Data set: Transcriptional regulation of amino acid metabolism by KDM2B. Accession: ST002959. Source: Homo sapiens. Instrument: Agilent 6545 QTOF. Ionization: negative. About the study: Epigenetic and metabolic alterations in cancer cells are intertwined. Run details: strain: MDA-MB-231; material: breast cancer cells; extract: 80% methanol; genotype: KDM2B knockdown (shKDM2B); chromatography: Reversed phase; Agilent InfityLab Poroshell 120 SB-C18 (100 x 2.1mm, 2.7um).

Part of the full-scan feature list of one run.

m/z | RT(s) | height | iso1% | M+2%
289.0870 | 872 | 1.8e5 | - | -
179.0136 | 873 | 1.8e5 | - | -
407.0776 | 873 | 1.5e5 | 29 | -
529.0110 | 873 | 1.1e5 | 16 | -
194.0295 | 873 | 6.4e4 | - | -
543.0082 | 873 | 6.4e4 | - | -
161.0444 | 873 | 5.1e4 | - | -
619.0210 | 873 | 1.4e5 | 25 | -
279.0535 | 873 | 1.1e5 | - | -
615.0480 | 873 | 9.8e4 | - | -
535.0020 | 873 | 8.9e4 | - | -
567.0076 | 873 | 8.4e4 | 23 | -
449.0049 | 873 | 8.2e4 | - | -
572.9995 | 873 | 8.2e4 | - | -
665.0439 | 873 | 7.9e4 | - | -
711.0274 | 873 | 7.8e4 | - | -
661.0322 | 873 | 7.0e4 | 24 | -
589.0319 | 873 | 6.8e4 | - | -
675.0496 | 873 | 6.7e4 | - | -
623.0353 | 873 | 6.0e4 | - | -
229.1439 | 873 | 5.5e4 | - | -
539.0331 | 873 | 5.3e4 | - | -
361.0106 | 873 | 4.8e4 | - | -
376.9852 | 873 | 4.8e4 | - | -
581.0237 | 874 | 9.9e4 | - | -
437.0036 | 874 | 8.9e4 | - | -
545.0418 | 874 | 8.0e4 | - | -
643.0421 | 874 | 7.8e4 | - | -
693.0389 | 874 | 7.4e4 | 28 | 34
497.0049 | 874 | 6.9e4 | - | -
635.0143 | 874 | 5.6e4 | - | -
238.0716 | 874 | 5.2e4 | - | -
455.0972 | 875 | 2.2e5 | 26 | -
417.0591 | 875 | 2.1e5 | 25 | -
301.2023 | 875 | 1.4e5 | 23 | -
454.1001 | 875 | 1.4e5 | - | -
411.0888 | 875 | 1.2e5 | 24 | -
371.0543 | 875 | 6.9e4 | - | -
333.0807 | 875 | 6.8e4 | - | -
709.0311 | 875 | 3.9e4 | - | -
117.0179 | 875 | 2.1e5 | - | -
418.9956 | 875 | 7.3e4 | - | -
394.2959 | 875 | 4.9e4 | - | -
185.0060 | 875 | 4.4e4 | - | -
549.0175 | 876 | 1.1e5 | - | -
651.0283 | 876 | 1.1e5 | - | -
605.0041 | 876 | 8.7e4 | - | -
543.0261 | 876 | 7.4e4 | - | -
609.0196 | 876 | 6.6e4 | - | -
639.0683 | 876 | 4.8e4 | - | -
255.1963 | 876 | 6.4e4 | - | -
415.0201 | 876 | 5.3e4 | - | -
385.0109 | 876 | 5.0e4 | - | -
381.0178 | 877 | 5.2e4 | - | -
389.0690 | 877 | 4.3e4 | - | -
300.9915 | 877 | 4.1e4 | - | -
647.0556 | 878 | 7.2e4 | - | -
679.0593 | 878 | 5.5e4 | - | -
621.0384 | 878 | 4.9e4 | - | -
403.0209 | 878 | 4.2e4 | - | -
464.3025 | 878 | 7.9e4 | 37 | -
315.1818 | 878 | 6.9e4 | - | -
282.9813 | 878 | 5.7e4 | - | -
533.0059 | 879 | 8.2e4 | - | -
475.0011 | 879 | 7.5e4 | - | -
311.2233 | 879 | 5.6e4 | - | -
458.9894 | 879 | 5.6e4 | - | -
707.0542 | 879 | 4.6e4 | - | -
677.0451 | 879 | 4.4e4 | - | -
455.0146 | 879 | 1.1e5 | - | -
595.0416 | 879 | 6.5e4 | - | -
411.0074 | 879 | 6.2e4 | - | -
351.0088 | 879 | 6.1e4 | - | -
389.0050 | 879 | 5.5e4 | - | -
406.9951 | 879 | 4.7e4 | - | -
353.0045 | 879 | 4.6e4 | - | -
348.0600 | 879 | 4.4e4 | - | -
649.0323 | 879 | 4.0e4 | - | -
437.0231 | 880 | 9.0e4 | 18 | -
416.9981 | 880 | 7.7e4 | - | -
502.9949 | 880 | 7.8e4 | - | -
464.9989 | 880 | 6.5e4 | - | -
439.1189 | 880 | 4.4e4 | - | -
637.0117 | 881 | 9.1e4 | - | -
285.2071 | 881 | 8.4e4 | 21 | -
384.9918 | 881 | 4.8e4 | - | -
639.0679 | 881 | 4.0e4 | - | -
689.0249 | 881 | 3.6e4 | - | -
341.1790 | 881 | 1.7e5 | 23 | -
511.0016 | 881 | 6.8e4 | - | -
501.0369 | 882 | 8.5e4 | - | -
571.0405 | 882 | 5.6e4 | - | -
415.0202 | 882 | 5.1e4 | - | -
313.2388 | 883 | 1.3e5 | - | -
397.1085 | 883 | 6.9e4 | 25 | -
423.2400 | 883 | 6.7e4 | - | -
725.0436 | 883 | 4.6e4 | - | -
160.9754 | 883 | 4.6e4 | - | -
173.0269 | 883 | 1.6e5 | - | -
287.2232 | 883 | 1.1e5 | - | -
